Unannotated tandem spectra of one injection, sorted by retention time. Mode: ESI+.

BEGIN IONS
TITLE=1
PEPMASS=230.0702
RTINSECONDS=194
81.0431 2
86.0566 87
87.0602 3
95.0325 2
99.0339 11
100.0354 2
103.0051 2
124.0261 2
132.0409 100
133.0428 10
146.0513 3
155.0751 3
156.0247 2
181.0122 19
184.0612 2
184.0827 5
188.0426 2
212.0657 2
END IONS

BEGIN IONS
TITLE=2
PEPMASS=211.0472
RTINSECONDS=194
82.9953 3
84.9095 3
86.0569 13
97.0202 2
98.0149 6
112.0591 2
114.0399 6
127.0336 2
153.9954 4
156.0087 3
168.0029 2
169.0181 6
183.0663 5
184.0164 3
184.0842 2
189.0072 3
189.9822 2
211.0472 100
END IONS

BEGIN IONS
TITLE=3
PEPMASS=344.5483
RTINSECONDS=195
86.0566 45
110.0189 60
115.0321 27
136.0473 26
147.0069 25
153.0307 33
169.0316 27
193.0807 32
209.0513 61
215.0423 26
221.0609 46
226.9472 26
229.0493 85
230.0356 33
244.0222 57
249.0434 100
250.0547 29
251.0333 32
END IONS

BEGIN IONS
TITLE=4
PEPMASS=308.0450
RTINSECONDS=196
86.0573 4
91.0120 6
95.0098 4
118.9950 12
122.9899 16
127.0547 15
136.0128 99
137.0047 4
146.9780 9
164.9800 46
165.9801 6
181.9991 100
183.0041 12
192.0536 6
244.0511 3
262.0703 3
293.0323 4
308.0409 3
END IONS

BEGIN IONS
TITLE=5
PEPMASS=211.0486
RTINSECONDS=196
84.0414 2
86.0577 16
87.0592 3
98.0162 3
110.0248 2
111.9772 2
114.0381 2
138.0714 3
139.0656 3
154.0138 3
161.9370 2
165.0643 3
183.0701 9
185.0814 2
194.0326 4
197.0128 2
209.0205 2
211.0477 100
END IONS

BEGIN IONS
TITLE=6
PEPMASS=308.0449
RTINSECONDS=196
91.0118 12
116.0175 6
118.9949 5
120.0257 5
122.9885 15
127.0533 15
136.0128 100
137.0075 6
138.9978 4
146.9758 7
164.9784 25
165.9828 6
181.9983 96
183.0020 12
190.0165 6
192.0521 4
306.0844 6
308.0404 5
END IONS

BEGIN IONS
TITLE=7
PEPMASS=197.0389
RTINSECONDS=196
81.0350 3
98.0150 5
110.0198 3
110.9392 4
120.0225 3
123.0285 5
124.0547 6
125.0163 3
130.0339 3
134.0417 3
137.0349 3
138.8906 3
141.0732 9
149.8996 4
154.0041 13
169.0579 11
182.0076 3
197.0383 100
END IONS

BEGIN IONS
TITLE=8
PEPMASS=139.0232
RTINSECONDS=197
94.0246 2
108.0050 9
109.0251 11
111.0039 5
121.0180 35
121.1394 4
136.9528 7
139.0235 100
END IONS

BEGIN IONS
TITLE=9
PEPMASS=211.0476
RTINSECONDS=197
86.0577 23
98.0155 11
99.0164 2
111.9709 2
114.0404 10
115.0424 3
127.0010 2
138.0615 6
139.0710 3
140.0734 3
154.0017 7
159.9570 2
163.0456 2
167.0781 2
183.0665 10
186.9722 3
195.0376 3
211.0480 100
END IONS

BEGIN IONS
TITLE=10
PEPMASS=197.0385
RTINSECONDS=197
96.0031 3
98.0182 8
100.0312 2
109.9763 3
120.0246 3
124.0558 5
125.0192 3
135.0277 3
137.0104 4
137.0793 4
145.0026 4
154.0030 14
155.0046 3
169.0570 21
180.0231 3
180.0497 4
181.9905 4
197.0385 100
END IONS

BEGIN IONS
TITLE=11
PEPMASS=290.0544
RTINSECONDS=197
110.0211 19
111.0251 4
116.0167 9
137.0076 4
149.0235 4
163.9965 3
176.0043 4
177.0084 3
177.9815 3
203.9821 6
204.9933 7
208.0484 3
215.9067 3
247.0218 5
248.0265 35
249.0340 5
251.0403 3
290.0548 100
END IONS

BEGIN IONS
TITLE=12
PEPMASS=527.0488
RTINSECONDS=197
116.0175 3
120.0272 4
127.0269 3
144.9983 4
155.0107 5
166.0102 5
171.9972 11
173.0044 2
184.9630 5
199.9797 100
200.9832 15
215.0431 2
229.0510 33
230.0526 3
271.0215 40
272.0266 7
299.0023 44
300.0042 5
END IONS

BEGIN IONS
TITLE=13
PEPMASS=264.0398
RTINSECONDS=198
86.0550 1
99.0339 15
103.0085 2
110.0214 1
120.0254 90
121.0129 1
121.0286 7
130.9888 1
134.0146 1
148.9879 1
166.0112 100
167.0126 9
218.0541 2
237.9380 1
244.0518 3
250.0273 1
END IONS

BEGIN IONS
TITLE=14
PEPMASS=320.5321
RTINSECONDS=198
86.0572 15
116.0188 97
119.0080 11
120.0109 11
146.0054 11
165.9774 23
167.9964 10
183.0632 12
191.9592 12
191.9863 97
218.9846 19
219.9740 43
256.0684 24
274.0324 27
286.9747 14
287.0225 100
288.0155 18
314.9989 51
END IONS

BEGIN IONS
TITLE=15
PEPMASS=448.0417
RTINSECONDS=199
86.0564 6
120.0265 100
121.0309 9
156.0123 4
166.9965 6
168.9990 7
170.0189 9
206.0223 12
207.0242 4
214.9834 13
216.0064 11
217.0045 5
228.9967 4
255.0006 7
265.0365 6
331.0140 6
401.9978 5
420.0012 14
END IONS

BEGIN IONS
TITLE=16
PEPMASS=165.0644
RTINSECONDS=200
82.0265 34
83.0498 9
93.0299 6
95.0418 11
96.0375 44
111.0661 46
112.0708 8
115.9831 7
120.0187 9
121.0454 5
122.0285 8
124.0323 15
138.0644 100
139.0274 7
139.0674 10
141.0105 10
141.9396 5
142.9887 6
END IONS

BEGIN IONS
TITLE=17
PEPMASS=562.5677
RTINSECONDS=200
118.0310 58
120.0266 85
155.0101 40
171.0689 70
195.0210 86
199.0193 40
217.0382 97
219.0139 41
226.9978 67
229.0534 66
245.0157 51
292.0321 54
342.0277 85
344.0247 100
361.0270 47
455.0630 68
555.0688 40
561.0118 44
END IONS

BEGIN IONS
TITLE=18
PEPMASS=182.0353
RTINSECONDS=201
80.0124 22
96.9918 7
105.9894 5
117.9964 6
125.9962 16
127.0680 5
128.9182 5
136.0506 43
137.0552 8
138.0683 7
154.0725 6
155.0458 5
156.0643 9
159.8994 13
163.9970 8
168.9288 5
176.9862 7
182.0362 100
END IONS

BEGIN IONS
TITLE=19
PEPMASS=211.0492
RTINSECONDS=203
80.9116 2
86.0555 8
87.0660 2
98.0151 4
109.0506 2
114.0406 3
131.9825 2
138.0640 7
152.9964 2
154.0005 3
166.0437 2
169.0005 6
172.9583 2
183.0678 3
192.9664 2
192.9894 4
198.1046 2
211.0496 100
END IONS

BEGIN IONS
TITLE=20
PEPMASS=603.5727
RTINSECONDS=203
86.0583 25
120.0256 27
136.0137 63
154.0530 41
155.0112 16
182.0353 23
199.0168 17
227.0014 38
230.0103 85
245.0184 18
281.0598 16
337.0712 16
342.0272 26
344.0300 100
365.0557 35
455.0633 19
583.0596 25
584.0666 17
END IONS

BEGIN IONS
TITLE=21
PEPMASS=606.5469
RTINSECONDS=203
120.0269 18
136.0144 82
154.0535 29
155.0099 17
182.0374 15
183.0677 12
199.0182 16
217.0376 26
227.0000 23
230.0108 100
245.0126 12
337.0713 17
342.0290 13
344.0272 58
365.0562 34
472.0281 12
583.0622 19
584.0681 15
END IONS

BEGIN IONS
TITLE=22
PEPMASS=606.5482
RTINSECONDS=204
86.0577 6
120.0246 7
136.0141 41
154.0544 12
155.0115 13
183.0675 6
217.0353 11
226.9991 11
229.0520 6
230.0111 100
231.0139 13
281.0602 8
337.0721 23
344.0280 30
365.0548 30
472.0304 9
583.0652 16
594.0574 10
END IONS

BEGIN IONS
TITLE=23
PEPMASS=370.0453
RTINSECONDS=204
86.0566 19
159.9780 9
177.9815 76
178.9836 5
179.9852 4
183.0400 4
183.0670 20
187.9627 19
205.9641 37
206.9644 12
211.0516 6
229.0514 61
230.0538 4
273.0124 100
274.0123 10
300.9948 61
302.0010 14
368.0467 4
END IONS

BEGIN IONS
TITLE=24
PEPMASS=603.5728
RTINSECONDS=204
86.0572 14
120.0257 24
136.0139 79
152.0364 14
154.0529 52
155.0107 31
212.9922 17
217.0320 26
227.0032 15
229.0502 16
230.0098 100
245.0187 23
281.0639 21
337.0725 25
342.0294 19
344.0279 45
365.0564 13
583.0616 30
END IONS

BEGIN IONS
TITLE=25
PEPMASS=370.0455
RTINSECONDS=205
86.0578 12
159.9795 8
177.9818 49
178.9827 5
183.0653 20
187.9535 3
205.9642 34
206.9653 5
211.0506 11
212.0495 3
229.0521 71
230.0551 10
242.0274 5
255.0094 3
273.0124 100
274.0123 17
300.9947 83
301.9973 12
END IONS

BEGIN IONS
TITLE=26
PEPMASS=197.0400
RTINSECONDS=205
85.0260 4
97.0252 5
98.0149 6
108.0338 3
112.0224 4
124.0561 17
125.0587 7
136.0511 3
141.0737 3
142.0791 3
152.0413 3
152.9891 4
154.0048 15
154.0566 3
157.0183 3
169.0590 12
185.9981 5
197.0395 100
END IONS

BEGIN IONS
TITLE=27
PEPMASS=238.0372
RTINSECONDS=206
81.0325 2
109.0176 1
119.0276 1
122.0414 1
136.0507 3
137.0349 2
148.0098 9
149.0190 1
150.0573 1
162.0198 1
178.0438 53
179.0445 3
180.9934 1
191.9988 1
206.0199 2
210.0415 1
222.9874 1
238.0372 100
END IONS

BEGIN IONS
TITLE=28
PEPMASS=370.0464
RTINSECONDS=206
86.0585 19
159.9784 12
177.9818 52
178.9812 5
183.0690 16
184.0678 4
187.9613 6
205.9631 35
211.0481 6
229.0516 45
230.0567 9
241.0454 4
242.0288 4
273.0128 100
274.0154 21
275.0117 3
300.9958 78
301.9938 13
END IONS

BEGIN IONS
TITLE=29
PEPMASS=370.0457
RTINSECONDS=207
86.0588 13
131.9967 4
159.9812 5
168.9984 7
177.9803 54
178.0392 6
183.0704 9
186.9796 5
187.9578 7
188.9581 5
205.9598 29
211.0532 13
229.0526 55
230.0575 6
273.0129 100
274.0135 18
300.9932 81
301.9923 6
END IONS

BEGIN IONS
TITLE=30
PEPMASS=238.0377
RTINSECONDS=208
95.0314 2
107.0240 3
109.0146 5
109.0493 2
119.0267 3
134.0364 2
136.0041 2
136.0508 12
137.0368 4
148.0100 10
150.0623 6
162.0239 4
178.0428 100
179.0461 12
180.0489 2
194.9710 2
199.1132 2
238.0386 96
END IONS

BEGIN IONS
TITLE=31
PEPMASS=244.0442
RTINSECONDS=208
86.0569 17
98.0171 10
113.0096 100
115.0108 8
119.9863 8
120.0278 46
152.9200 10
154.0058 23
170.0149 8
186.9257 9
187.0330 13
190.9971 8
198.0633 32
207.9652 17
212.9881 8
217.0412 10
231.0066 12
231.0508 8
END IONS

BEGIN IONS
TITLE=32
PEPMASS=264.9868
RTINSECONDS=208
97.0234 4
113.0007 5
119.9926 4
120.0260 12
130.0034 4
144.9854 5
145.9165 5
145.9952 5
160.0042 5
166.0143 11
194.9611 4
207.0429 7
216.9773 5
218.9046 4
225.9413 6
248.0283 6
259.9333 5
264.9865 100
END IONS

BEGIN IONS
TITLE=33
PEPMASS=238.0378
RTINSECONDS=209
94.0254 5
109.0133 4
109.0355 2
119.0462 2
136.0513 23
137.0367 3
148.0100 17
149.0146 5
150.0168 2
150.0594 6
154.0506 2
169.0383 3
178.0441 83
179.0467 9
199.0189 2
223.0199 2
224.9140 2
238.0380 100
END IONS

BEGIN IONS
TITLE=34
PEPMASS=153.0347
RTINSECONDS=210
108.0111 8
109.9671 11
110.0314 7
121.0371 7
123.0339 8
124.0343 10
130.9843 4
135.0342 39
139.9768 10
153.0347 100
END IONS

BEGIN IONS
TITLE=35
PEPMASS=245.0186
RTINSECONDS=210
98.0093 12
98.9421 10
107.0160 11
114.0473 12
118.0129 11
120.0253 81
124.0331 10
131.9886 13
132.0442 13
152.9958 11
154.0033 27
164.0565 11
172.0039 12
172.9941 13
209.9864 11
214.9876 12
217.0274 14
245.0176 100
END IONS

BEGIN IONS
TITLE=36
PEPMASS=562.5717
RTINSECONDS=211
84.0055 50
116.0170 37
118.0322 53
120.0267 47
199.0188 60
199.0553 56
217.0368 34
226.0178 26
227.0068 36
229.0181 51
229.0552 73
233.0646 27
245.0118 24
263.0255 34
344.0279 100
430.5244 26
455.0603 54
486.0563 33
END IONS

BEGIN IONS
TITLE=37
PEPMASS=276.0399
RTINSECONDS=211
102.0084 7
104.0046 29
115.0023 11
120.0253 11
127.0347 6
127.0564 19
132.9723 9
136.0578 10
149.9920 85
228.0614 22
229.0417 13
230.0468 5
231.0122 6
237.0042 6
256.1478 7
261.9825 7
262.9602 6
274.1502 100
END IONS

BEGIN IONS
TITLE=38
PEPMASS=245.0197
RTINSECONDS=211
86.0535 10
98.0096 20
113.0103 8
115.0237 10
118.0321 10
120.0276 43
133.0162 12
145.0131 36
154.0011 20
159.0230 16
172.0361 8
189.2148 15
198.1293 12
201.0475 52
202.0529 10
224.0521 11
234.0225 9
245.0197 100
END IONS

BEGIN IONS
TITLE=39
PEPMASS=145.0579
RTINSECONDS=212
75.0114 25
83.0099 9
84.0090 5
84.9221 26
87.0037 6
89.0209 100
90.0232 7
98.0580 7
99.9935 8
103.0286 31
109.0547 5
115.9454 6
117.9792 5
118.0132 11
118.0388 7
121.9109 19
126.9815 8
145.0570 81
END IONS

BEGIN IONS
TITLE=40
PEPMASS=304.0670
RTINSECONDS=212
86.0566 3
109.0304 3
118.0339 3
141.0293 2
148.0222 3
164.0093 4
165.0655 2
176.0043 6
190.0137 3
203.9815 4
204.9945 11
208.0526 15
233.0558 3
247.0239 3
248.0311 7
261.0301 8
276.0824 5
304.0685 100
END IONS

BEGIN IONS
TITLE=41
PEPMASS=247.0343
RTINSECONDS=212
89.0202 8
102.0102 8
121.0286 10
124.0326 20
129.0087 8
129.0609 8
133.0138 20
145.0116 46
159.0195 23
159.0509 13
165.0377 15
171.8923 8
193.9448 10
197.9327 9
201.0489 65
202.0495 8
218.9967 18
247.0322 100
END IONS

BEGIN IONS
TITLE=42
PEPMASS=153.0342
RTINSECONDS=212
97.9473 5
115.9518 12
122.0348 12
123.0346 20
126.0008 5
135.0296 15
138.9558 4
153.0358 100
END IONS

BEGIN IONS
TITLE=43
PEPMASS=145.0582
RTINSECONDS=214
76.9617 7
78.0529 5
84.9196 6
85.0048 8
86.0539 9
89.0192 22
102.0620 15
103.0302 9
109.0565 17
121.9651 9
123.9630 10
145.0592 100
END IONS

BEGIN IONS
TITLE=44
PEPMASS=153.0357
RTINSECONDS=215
95.0419 8
97.9488 12
107.0037 16
111.0214 7
120.0171 8
123.0399 44
127.0548 11
129.0046 5
129.9865 11
132.9197 9
135.0330 33
137.0108 10
153.0344 100
END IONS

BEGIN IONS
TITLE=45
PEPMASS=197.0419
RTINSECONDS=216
83.0495 7
95.0403 3
97.0580 3
98.0179 4
110.0085 5
110.0229 4
124.0584 3
126.0235 6
126.9817 3
145.9836 3
151.0643 4
152.0413 3
153.9752 3
154.0042 11
155.0278 3
169.0597 9
180.0225 4
197.0419 100
END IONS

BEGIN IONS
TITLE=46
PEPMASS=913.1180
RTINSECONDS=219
84.9914 9
128.9988 7
140.9570 15
147.0001 10
158.9578 9
203.0910 14
217.1003 8
219.0763 6
221.0941 7
247.0979 7
278.9873 9
423.1783 61
424.1817 19
441.1807 100
442.1836 23
599.1322 23
617.1368 9
635.1359 8
END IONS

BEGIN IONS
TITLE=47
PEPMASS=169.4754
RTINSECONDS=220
97.0218 37
99.0071 42
109.0277 30
110.0283 44
118.9642 28
129.9531 33
138.0117 42
141.0396 100
143.9132 23
145.0135 36
146.9368 23
148.9599 42
155.9072 37
160.9682 89
162.9769 44
END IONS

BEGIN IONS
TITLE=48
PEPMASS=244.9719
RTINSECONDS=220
86.0575 9
95.0466 5
97.9496 5
98.0179 5
120.0283 40
127.9621 5
131.0286 6
133.9189 7
151.0226 5
152.9981 6
153.9832 6
154.0089 9
193.0507 5
197.9963 5
202.0466 5
217.0419 7
220.9985 7
244.9730 100
END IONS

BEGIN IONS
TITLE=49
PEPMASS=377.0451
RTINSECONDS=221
93.9909 39
120.0261 100
121.0370 16
148.0122 40
162.0185 35
166.0112 82
184.0500 30
217.0328 15
221.0693 27
227.0105 20
229.0589 29
232.0346 15
238.0016 15
241.9720 50
244.0579 20
255.9850 25
263.0214 15
333.0237 15
END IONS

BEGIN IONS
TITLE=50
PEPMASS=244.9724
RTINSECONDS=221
85.0025 23
103.0108 23
105.0233 15
107.0426 19
110.0199 26
120.0253 42
126.0247 21
130.9869 18
148.0083 17
161.0000 15
181.0124 16
186.9582 18
190.0357 21
198.0984 15
206.0096 15
211.0626 20
230.8210 21
244.9710 100
END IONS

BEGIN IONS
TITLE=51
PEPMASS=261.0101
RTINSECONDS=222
98.0187 20
107.0016 41
112.9975 7
120.0322 7
129.0556 7
135.0119 10
136.0150 44
141.0023 7
155.0096 12
179.0061 7
188.9940 10
227.9700 13
232.9693 8
233.0561 12
233.9411 10
243.9958 7
244.0274 8
261.0130 100
END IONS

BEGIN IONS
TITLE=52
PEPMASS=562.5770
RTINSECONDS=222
86.0575 45
101.0265 40
118.0344 20
120.0278 30
171.0751 74
174.0511 34
199.0579 20
217.0380 46
227.0053 55
229.0567 27
245.0117 100
342.0293 32
344.0299 80
345.0390 26
405.0276 25
446.0517 20
455.0685 31
472.0515 20
END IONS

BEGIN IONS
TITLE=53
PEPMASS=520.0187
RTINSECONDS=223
86.0581 9
91.0171 4
109.0276 4
136.0177 10
156.0121 4
206.0004 5
208.0052 4
246.9561 4
249.0456 8
250.0598 7
254.9635 4
262.0059 4
415.2582 4
463.5019 49
464.0031 16
464.4971 9
518.0215 5
520.0211 100
END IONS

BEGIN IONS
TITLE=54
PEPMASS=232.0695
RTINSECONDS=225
86.0559 13
92.0159 8
93.0172 7
119.0351 16
126.0707 13
127.0336 8
140.9356 8
151.8664 18
157.9417 10
160.9938 8
169.8849 8
172.0106 7
181.0306 11
202.9614 9
212.9828 6
213.9880 10
214.0530 8
232.0696 100
END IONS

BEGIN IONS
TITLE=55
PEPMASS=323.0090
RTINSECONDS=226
98.0147 9
116.0180 12
174.9494 10
179.9734 9
198.9722 12
240.0073 9
244.0240 12
270.9891 11
276.0197 38
277.0301 11
277.0560 11
278.0362 9
288.9839 11
294.0288 12
316.9583 11
320.9606 13
321.1172 22
323.0045 100
END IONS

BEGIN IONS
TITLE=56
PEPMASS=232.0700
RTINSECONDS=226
81.9856 9
86.0204 19
91.0180 12
98.0183 40
99.0246 19
119.0305 32
124.0223 11
138.9968 12
154.9374 13
166.8533 10
179.9293 15
187.8764 16
190.9921 9
200.9246 12
207.0463 12
216.9003 10
217.0155 12
232.0719 100
END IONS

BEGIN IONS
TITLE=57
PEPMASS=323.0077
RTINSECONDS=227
86.0647 2
98.9434 6
177.0704 2
207.8803 3
229.0658 3
230.9967 2
238.9621 3
251.0253 3
264.0141 3
274.9579 3
276.0183 3
281.0449 3
282.9407 3
294.9840 3
298.9687 2
306.9431 3
321.1147 10
323.0098 100
END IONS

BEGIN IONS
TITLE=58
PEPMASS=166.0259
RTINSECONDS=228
84.9250 45
97.9772 20
102.9274 38
110.0262 16
112.0314 18
120.0279 15
120.9347 16
121.0226 12
122.0224 15
123.0353 21
124.0313 100
125.0433 16
139.0227 13
139.0715 25
141.9090 13
148.0119 14
149.0336 15
166.0222 43
END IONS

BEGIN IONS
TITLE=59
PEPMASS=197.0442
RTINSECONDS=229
74.8950 4
82.0379 5
98.0193 9
100.0325 7
113.0169 3
124.0430 3
124.0615 6
141.0760 5
153.0010 3
154.0062 12
154.8858 4
154.9900 3
160.0055 4
163.9730 3
172.9296 4
178.9073 4
185.9895 5
197.0438 100
END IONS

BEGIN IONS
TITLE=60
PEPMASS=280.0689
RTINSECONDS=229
83.0235 9
91.0061 9
120.0172 8
129.0431 5
141.0333 8
152.8973 6
165.0360 7
173.0367 7
197.0387 8
199.9942 10
205.0453 8
219.0016 9
230.0146 7
231.0154 6
242.9545 7
269.9893 7
278.0468 7
280.0688 100
END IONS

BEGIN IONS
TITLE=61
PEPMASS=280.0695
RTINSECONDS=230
84.9227 8
102.0100 8
110.0212 17
116.0189 8
122.9966 9
133.0086 8
145.0516 8
150.9839 9
159.0220 12
184.0992 8
197.0394 7
210.0067 10
214.9962 7
232.9460 9
233.0419 9
253.0154 8
278.0560 9
280.0690 100
END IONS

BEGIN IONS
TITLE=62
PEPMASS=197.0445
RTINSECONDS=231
86.0594 3
98.0169 2
100.0295 4
109.0589 2
111.0469 2
121.0213 2
124.0600 4
133.0173 2
137.0355 2
139.0599 3
154.0053 8
157.9296 2
169.0246 3
169.0624 11
169.0915 2
172.0474 2
187.9854 2
197.0433 100
END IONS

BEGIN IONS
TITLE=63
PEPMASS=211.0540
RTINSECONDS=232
86.0606 13
87.0630 2
95.0454 2
96.0397 2
97.0139 2
98.0160 7
99.0181 3
135.0227 2
137.0091 2
138.0683 7
144.9288 2
151.9936 2
154.0085 8
155.0137 2
155.0487 2
168.0403 2
183.0727 8
211.0549 100
END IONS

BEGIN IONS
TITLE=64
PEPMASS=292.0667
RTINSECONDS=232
82.9092 3
103.0083 7
109.0532 2
117.0216 2
120.0297 100
121.0229 3
127.0583 13
130.9933 2
148.9979 3
158.9959 2
164.9947 2
166.0164 89
167.0184 6
178.0108 2
188.9966 2
234.0123 2
246.0199 2
292.0698 3
END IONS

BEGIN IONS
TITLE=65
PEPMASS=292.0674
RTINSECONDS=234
84.9226 7
94.0336 7
109.0552 6
117.0233 6
120.0293 100
121.0340 12
127.0590 11
153.0066 6
163.0377 8
166.0152 71
167.0220 11
187.9998 6
228.0858 6
233.0154 7
245.9965 8
254.8258 7
264.9536 7
292.0671 7
END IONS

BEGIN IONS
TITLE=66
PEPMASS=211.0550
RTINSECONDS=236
86.0594 16
96.0406 1
98.0171 6
110.0207 1
114.0077 1
114.0418 3
138.0509 1
142.0706 1
152.9951 2
154.0088 5
166.0533 1
168.0011 1
183.0718 6
187.0130 1
193.0727 1
194.0364 1
205.9503 1
211.0555 100
END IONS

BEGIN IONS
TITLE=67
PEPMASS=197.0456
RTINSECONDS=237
99.0232 9
100.0342 7
119.8983 3
124.0594 7
126.0278 3
127.0308 3
136.0397 5
137.0126 4
141.0818 6
151.9099 4
152.0485 3
154.0091 24
155.0099 3
166.0145 4
169.0596 9
190.8723 4
194.0236 6
197.0439 100
END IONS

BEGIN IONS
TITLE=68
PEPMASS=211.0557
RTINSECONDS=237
86.0604 16
98.0203 1
99.0186 5
109.8858 2
110.0246 2
115.0341 1
120.0235 1
121.0495 1
138.0701 1
139.0402 1
141.0435 2
152.0117 1
154.0066 4
155.0894 2
157.0410 2
183.0726 6
184.0767 1
211.0550 100
END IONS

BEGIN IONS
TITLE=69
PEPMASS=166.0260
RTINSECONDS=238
83.0256 8
84.9241 21
97.9500 13
120.0307 35
123.0349 11
124.0352 100
125.0336 16
125.9355 11
131.0013 12
133.0195 12
134.0327 9
135.0340 11
143.9373 17
147.0272 9
151.9675 10
152.9615 14
160.9168 12
166.0234 46
END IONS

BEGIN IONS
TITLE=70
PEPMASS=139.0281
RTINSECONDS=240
109.0323 13
121.0251 48
124.0102 6
133.9578 7
139.0280 100
END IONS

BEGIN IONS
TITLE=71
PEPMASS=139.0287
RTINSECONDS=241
93.0263 11
96.9861 5
108.0245 7
109.0298 12
110.9279 8
116.9207 14
121.0260 63
139.0269 100
END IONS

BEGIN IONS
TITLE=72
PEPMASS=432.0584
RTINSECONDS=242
91.0020 2
91.0155 4
107.0393 13
110.9970 4
119.0357 100
120.0382 12
129.0016 6
133.0074 3
135.0235 36
136.0304 4
147.0009 3
165.9700 5
174.9746 4
232.9805 5
281.0193 8
299.9880 10
415.0329 11
416.0446 2
END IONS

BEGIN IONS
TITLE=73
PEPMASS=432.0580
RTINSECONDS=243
84.9915 3
91.0020 3
91.0159 5
107.0416 11
110.9947 4
119.0350 100
120.0406 9
128.9997 9
133.0091 5
134.0094 3
135.0241 40
136.0269 7
146.9987 9
281.0204 7
299.9848 6
329.0156 3
342.3552 3
415.0391 8
END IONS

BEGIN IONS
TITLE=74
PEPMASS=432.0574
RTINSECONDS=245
105.0229 8
107.0407 25
119.0347 100
120.0356 8
129.0002 13
135.0239 84
147.0080 8
150.0033 8
202.9424 8
204.9932 7
247.0084 7
253.0028 7
263.8868 7
281.0247 20
284.9815 9
291.0500 8
371.6917 7
384.9275 8
END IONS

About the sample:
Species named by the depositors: Escherichia coli
Mass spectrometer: maXis 4G
Material: culture supernatant
Extract: solid-phase extraction, methanol eluate
Medium: tryptic soy broth
Data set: AMG Bloom Attack
Keywords: bacteria, cultures, bloom
Accession: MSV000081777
